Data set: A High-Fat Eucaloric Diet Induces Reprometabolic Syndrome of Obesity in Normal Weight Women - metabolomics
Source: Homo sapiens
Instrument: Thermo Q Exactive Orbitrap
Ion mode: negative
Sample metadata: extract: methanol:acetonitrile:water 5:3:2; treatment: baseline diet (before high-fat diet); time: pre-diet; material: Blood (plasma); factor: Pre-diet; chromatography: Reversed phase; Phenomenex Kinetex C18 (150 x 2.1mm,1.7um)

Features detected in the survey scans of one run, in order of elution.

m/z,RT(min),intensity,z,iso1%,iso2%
116.914,4.36,1.8e4,-,-,-
189.974,4.36,1.7e4,-,-,-
172.965,4.36,1.5e4,-,-,-
146.960,4.36,1.0e5,-,-,-
224.938,4.36,5.6e4,-,-,-
256.866,4.36,2.6e4,-,-,-
115.943,4.37,1.6e4,-,-,-
100.925,4.38,2.1e4,-,-,-
132.981,4.38,3.6e4,-,-,-
90.970,4.38,2.3e4,-,-,-
178.932,4.38,2.1e4,-,-,-
203.990,4.38,1.9e4,-,-,-
241.870,4.38,1.7e4,-,-,-
172.949,4.38,1.6e4,-,-,-
135.038,4.38,1.5e4,-,-,-
207.105,4.38,1.4e4,-,-,-
112.022,4.38,1.3e4,-,-,-
66.016,4.39,1.8e4,-,-,-
136.039,4.39,1.5e4,-,-,-
110.071,4.39,1.4e4,-,-,-
100.022,4.40,1.2e4,-,-,-
307.907,4.42,1.1e4,-,-,-
250.867,4.43,1.8e4,-,-,-
258.923,4.43,1.3e4,-,-,-
141.091,4.43,1.3e4,-,-,-
252.970,4.43,1.2e4,-,-,-
92.964,4.44,1.5e4,-,-,-
117.931,4.44,1.4e4,-,-,-
145.032,4.44,1.3e4,-,-,-
124.998,4.44,1.2e4,-,-,-
124.003,4.44,1.2e4,-,-,-
151.014,4.44,1.3e4,-,-,-
189.974,4.46,1.3e4,-,-,-
176.075,4.46,1.2e4,-,-,-
189.041,4.46,1.2e4,-,-,-
253.866,4.47,1.8e4,-,-,-
269.861,4.47,1.7e4,-,-,-
270.860,4.47,1.6e4,-,-,-
109.014,4.47,1.5e4,-,-,-
242.930,4.47,1.5e4,-,-,-
